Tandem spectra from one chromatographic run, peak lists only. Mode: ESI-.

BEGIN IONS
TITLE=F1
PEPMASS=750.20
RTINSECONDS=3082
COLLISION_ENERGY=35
499.30 23
658.17 38
666.11 58
689.56 61
693.97 47
696.56 13
699.99 100
711.77 41
714.82 62
731.93 43
END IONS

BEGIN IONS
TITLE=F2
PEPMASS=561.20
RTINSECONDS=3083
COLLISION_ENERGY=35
251.02 5
324.17 11
346.34 16
361.31 21
409.10 11
415.18 8
429.11 10
430.92 42
474.95 26
488.81 6
490.37 30
492.85 11
493.91 9
499.95 15
515.13 83
517.04 38
538.72 46
542.64 100
543.52 34
547.64 9
551.00 17
552.80 11
559.01 8
560.91 68
END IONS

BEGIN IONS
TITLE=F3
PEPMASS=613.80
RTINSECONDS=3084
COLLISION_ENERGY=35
359.78 14
465.04 35
466.93 14
489.70 15
493.52 33
509.74 9
525.06 13
529.41 20
532.07 22
534.61 10
545.71 21
551.10 16
567.22 20
569.27 27
570.99 66
573.81 16
575.15 11
587.06 47
590.38 50
595.66 100
596.76 26
605.01 42
END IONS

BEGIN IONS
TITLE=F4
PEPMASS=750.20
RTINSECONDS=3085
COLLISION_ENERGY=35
680.65 100
681.56 43
732.80 53
END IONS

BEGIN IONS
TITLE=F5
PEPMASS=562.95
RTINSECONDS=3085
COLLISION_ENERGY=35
307.05 3
363.11 21
399.26 10
435.30 14
467.38 4
485.04 12
490.48 5
494.84 2
496.21 13
500.06 16
501.05 12
504.37 6
507.03 21
511.23 8
516.10 19
517.00 100
517.71 7
519.15 4
526.20 8
544.96 43
549.36 18
553.38 14
562.66 8
END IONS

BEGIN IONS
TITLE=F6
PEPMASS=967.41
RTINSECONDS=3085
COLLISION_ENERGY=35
806.92 100
848.36 30
876.44 14
880.10 14
901.92 13
908.32 13
948.50 27
949.82 29
958.61 36
END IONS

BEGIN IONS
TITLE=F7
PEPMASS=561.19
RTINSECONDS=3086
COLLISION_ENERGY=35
223.16 9
389.00 17
396.01 36
403.27 28
413.32 13
470.78 28
474.11 41
493.85 11
498.82 23
499.47 21
502.97 13
507.13 11
516.16 25
517.10 35
525.14 44
530.40 36
532.20 6
542.00 18
542.83 84
543.81 37
554.56 23
560.89 100
END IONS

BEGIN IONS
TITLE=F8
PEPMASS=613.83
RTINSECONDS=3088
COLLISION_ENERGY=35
243.21 22
273.20 72
283.13 22
309.21 11
443.86 37
461.15 17
497.04 10
508.02 18
517.03 41
523.74 35
528.41 28
540.20 11
545.01 18
551.87 10
554.96 12
567.32 34
569.59 100
573.93 16
575.20 20
581.23 24
586.97 19
594.50 14
597.13 19
604.52 39
605.46 28
610.85 36
END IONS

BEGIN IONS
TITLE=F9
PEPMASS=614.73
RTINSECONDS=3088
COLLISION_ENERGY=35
307.18 10
326.14 14
342.78 7
495.31 30
517.11 20
518.10 31
528.63 13
542.47 25
551.76 32
554.46 10
568.40 42
569.24 7
570.86 17
573.26 24
575.85 11
593.84 25
596.93 48
597.59 100
599.65 15
604.90 25
605.52 19
END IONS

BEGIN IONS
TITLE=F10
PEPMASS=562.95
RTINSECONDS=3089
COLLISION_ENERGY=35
357.27 7
414.19 6
424.90 28
467.20 36
480.04 6
488.91 10
516.51 100
517.18 6
518.13 7
518.99 9
531.58 22
545.08 51
547.03 13
554.29 48
554.99 46
END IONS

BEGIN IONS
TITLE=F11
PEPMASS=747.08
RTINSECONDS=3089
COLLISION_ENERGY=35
299.28 15
618.74 9
676.04 58
683.88 31
700.61 10
707.32 59
718.78 14
728.64 100
END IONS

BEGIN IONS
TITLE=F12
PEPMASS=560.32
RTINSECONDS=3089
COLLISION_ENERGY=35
243.07 16
286.12 32
357.14 9
372.46 7
391.99 14
411.98 10
420.80 6
470.68 11
473.96 14
479.87 18
485.65 12
489.27 7
504.88 14
506.12 22
510.87 10
513.91 61
514.67 42
515.85 84
516.61 11
524.06 9
525.03 37
532.04 10
535.81 27
541.82 100
551.93 39
END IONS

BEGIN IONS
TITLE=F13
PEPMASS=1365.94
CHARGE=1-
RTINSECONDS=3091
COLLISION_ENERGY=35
1205.94 100
END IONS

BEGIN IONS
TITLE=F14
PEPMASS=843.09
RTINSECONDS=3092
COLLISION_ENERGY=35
357.02 25
404.81 86
523.65 65
555.97 12
647.31 47
697.07 54
786.66 18
794.90 24
796.77 32
812.36 29
820.24 54
820.97 20
824.85 100
825.88 23
END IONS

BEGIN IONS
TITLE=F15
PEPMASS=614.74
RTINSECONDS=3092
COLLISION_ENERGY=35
370.39 11
389.01 38
430.55 8
467.36 22
474.67 4
502.97 7
523.49 11
541.05 16
551.91 9
553.29 9
554.52 13
556.56 100
561.00 19
561.72 10
568.11 8
568.79 71
578.80 13
591.17 98
592.99 7
594.95 6
596.11 18
597.18 26
604.31 18
605.47 10
END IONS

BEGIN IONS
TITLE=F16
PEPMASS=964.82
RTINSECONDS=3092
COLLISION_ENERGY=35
623.82 8
733.19 21
763.84 50
856.95 42
878.81 36
883.05 9
906.94 6
929.11 50
932.24 33
933.48 13
946.14 100
947.65 34
END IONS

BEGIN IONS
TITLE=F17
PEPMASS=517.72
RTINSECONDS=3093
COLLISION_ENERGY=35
254.94 12
301.11 25
303.20 12
316.17 13
338.27 8
369.06 10
371.87 10
375.15 23
386.07 22
397.52 6
421.30 12
427.70 5
458.21 35
471.20 95
472.80 100
474.05 11
480.28 41
482.30 54
487.07 8
489.74 13
498.86 34
499.87 39
500.80 30
END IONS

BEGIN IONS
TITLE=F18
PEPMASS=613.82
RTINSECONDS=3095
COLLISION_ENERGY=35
268.18 24
478.44 13
486.07 41
529.28 54
545.85 18
550.04 22
553.86 21
560.56 19
567.02 44
568.06 72
569.20 19
574.81 40
576.99 14
579.10 53
585.53 27
590.30 100
593.04 13
595.27 86
596.02 40
605.11 79
END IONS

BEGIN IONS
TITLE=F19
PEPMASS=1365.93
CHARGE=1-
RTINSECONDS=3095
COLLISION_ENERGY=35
1340.24 100
END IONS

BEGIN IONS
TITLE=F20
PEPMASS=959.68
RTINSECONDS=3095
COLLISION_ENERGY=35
668.62 12
916.59 15
918.06 17
923.76 27
931.06 28
932.38 100
934.55 12
938.98 29
939.90 43
941.29 86
946.02 22
END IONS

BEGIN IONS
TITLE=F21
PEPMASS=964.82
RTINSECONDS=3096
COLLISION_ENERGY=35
467.97 16
722.37 8
896.79 14
918.21 27
921.85 38
945.74 100
END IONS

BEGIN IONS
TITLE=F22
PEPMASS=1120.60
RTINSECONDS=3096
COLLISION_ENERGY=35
848.32 94
1053.64 100
1095.37 48
END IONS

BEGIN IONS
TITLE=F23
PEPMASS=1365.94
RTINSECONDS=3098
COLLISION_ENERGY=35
1312.91 100
END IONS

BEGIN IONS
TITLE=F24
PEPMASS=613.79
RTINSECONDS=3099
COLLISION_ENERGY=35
323.06 7
374.33 13
375.04 6
390.95 30
429.06 5
439.08 14
472.22 10
477.54 10
485.48 8
488.02 3
495.82 4
520.32 18
523.15 16
560.11 31
560.79 19
567.18 100
567.82 7
568.86 13
569.87 7
570.50 14
585.26 25
587.96 78
593.66 8
596.23 19
613.71 30
END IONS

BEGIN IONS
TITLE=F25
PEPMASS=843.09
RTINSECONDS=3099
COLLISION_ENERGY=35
485.77 31
746.80 23
750.62 74
774.95 22
778.11 100
794.69 81
799.74 28
814.34 57
824.42 61
835.20 39
END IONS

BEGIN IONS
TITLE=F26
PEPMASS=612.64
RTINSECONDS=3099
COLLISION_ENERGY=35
342.32 17
356.13 10
356.90 15
421.97 10
426.74 18
432.95 14
445.24 25
499.41 12
501.11 21
512.03 8
515.36 13
516.52 16
522.11 45
525.79 57
549.15 43
553.04 45
566.62 100
568.14 9
568.98 16
576.56 13
582.06 12
589.91 9
593.68 69
594.56 87
595.26 60
603.30 18
END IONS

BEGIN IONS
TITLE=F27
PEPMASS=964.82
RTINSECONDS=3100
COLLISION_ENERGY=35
519.53 55
846.58 47
918.22 100
929.21 47
946.31 44
964.43 44
END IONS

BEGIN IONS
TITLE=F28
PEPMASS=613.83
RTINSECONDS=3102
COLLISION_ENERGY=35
381.16 19
438.14 13
441.32 12
468.12 10
478.29 7
518.12 10
523.72 23
527.11 34
549.79 18
559.78 15
567.51 28
568.59 27
569.51 10
572.23 6
574.05 10
577.37 26
579.64 42
583.79 6
585.99 8
591.46 36
594.58 9
595.66 100
596.67 32
604.55 34
614.14 89
END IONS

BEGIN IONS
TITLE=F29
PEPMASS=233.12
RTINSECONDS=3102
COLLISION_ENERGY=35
215.09 100
END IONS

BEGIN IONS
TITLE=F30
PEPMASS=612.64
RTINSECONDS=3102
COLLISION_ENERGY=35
280.07 6
357.15 6
370.14 16
381.54 22
420.29 23
454.24 11
464.27 10
492.11 10
494.89 5
512.73 7
531.93 17
550.75 7
566.10 61
566.96 8
567.73 52
576.82 51
585.42 31
593.95 55
594.83 100
597.50 39
604.35 15
END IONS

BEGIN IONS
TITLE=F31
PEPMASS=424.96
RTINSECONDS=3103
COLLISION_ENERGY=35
155.16 4
213.18 10
225.05 10
246.16 5
251.17 10
253.23 17
267.20 17
276.41 10
295.12 12
299.24 8
319.52 14
324.07 19
334.76 4
336.85 9
365.41 8
370.96 16
379.15 41
380.02 12
381.05 82
386.06 9
388.22 12
389.13 24
403.51 14
405.27 41
406.71 100
407.45 20
408.15 5
END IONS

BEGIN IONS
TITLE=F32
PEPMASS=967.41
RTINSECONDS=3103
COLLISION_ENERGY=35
357.24 32
381.03 8
755.17 10
806.50 27
807.16 47
920.76 50
944.30 100
948.88 40
967.11 32
END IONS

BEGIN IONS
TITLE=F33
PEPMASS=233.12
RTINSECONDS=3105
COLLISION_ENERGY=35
215.16 100
217.08 4
END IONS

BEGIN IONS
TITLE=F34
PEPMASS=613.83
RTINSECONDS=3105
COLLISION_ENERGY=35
344.09 36
361.74 35
363.22 27
416.18 34
465.51 47
505.55 19
507.34 22
511.22 6
524.07 9
551.09 56
556.70 20
565.61 22
566.90 19
567.56 30
569.15 100
570.63 23
585.96 10
592.84 9
594.64 74
595.38 29
596.36 38
613.64 10
END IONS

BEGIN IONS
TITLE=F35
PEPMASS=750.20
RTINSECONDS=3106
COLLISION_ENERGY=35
538.32 62
557.81 62
591.14 69
654.00 38
663.68 100
680.43 48
704.23 33
705.89 41
715.59 18
727.81 98
731.18 26
732.57 46
END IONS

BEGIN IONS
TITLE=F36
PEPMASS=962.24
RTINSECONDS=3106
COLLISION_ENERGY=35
916.01 40
916.64 8
934.47 55
943.38 19
954.09 42
962.54 100
END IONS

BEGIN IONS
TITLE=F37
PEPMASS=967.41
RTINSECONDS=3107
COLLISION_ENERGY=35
715.63 9
807.13 91
865.50 5
899.96 44
906.03 15
913.56 20
920.81 100
934.19 62
948.77 5
949.83 22
END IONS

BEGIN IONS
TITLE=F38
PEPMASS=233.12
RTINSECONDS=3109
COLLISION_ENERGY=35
215.09 100
217.11 2
END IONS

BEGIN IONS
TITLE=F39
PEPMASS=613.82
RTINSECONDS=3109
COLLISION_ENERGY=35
255.39 18
256.46 8
257.08 27
365.34 7
415.43 9
443.11 12
462.11 73
463.35 5
470.57 14
494.99 22
513.17 22
515.68 9
519.53 5
525.10 17
530.29 18
530.90 38
545.92 41
551.03 7
552.03 9
553.64 13
561.92 6
567.48 100
568.74 36
569.38 9
570.13 21
577.39 8
578.21 27
583.29 29
590.61 50
595.23 47
596.94 62
604.42 78
614.03 11
END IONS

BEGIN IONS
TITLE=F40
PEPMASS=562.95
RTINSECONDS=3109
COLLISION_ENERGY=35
186.88 13
303.54 12
378.81 8
412.86 8
418.47 60
432.77 27
443.34 16
450.90 49
464.95 6
469.89 40
470.98 8
474.17 8
475.21 19
479.01 25
480.96 13
486.99 18
491.65 24
495.10 9
500.85 10
504.20 6
515.94 48
516.58 33
517.63 65
518.85 12
520.19 26
527.54 18
532.37 31
534.95 42
541.07 10
544.64 100
554.21 14
558.82 5
562.82 12
END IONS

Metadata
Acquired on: LTQ-FT (Thermo Fisher Scientific)
This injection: a blank or control run
Data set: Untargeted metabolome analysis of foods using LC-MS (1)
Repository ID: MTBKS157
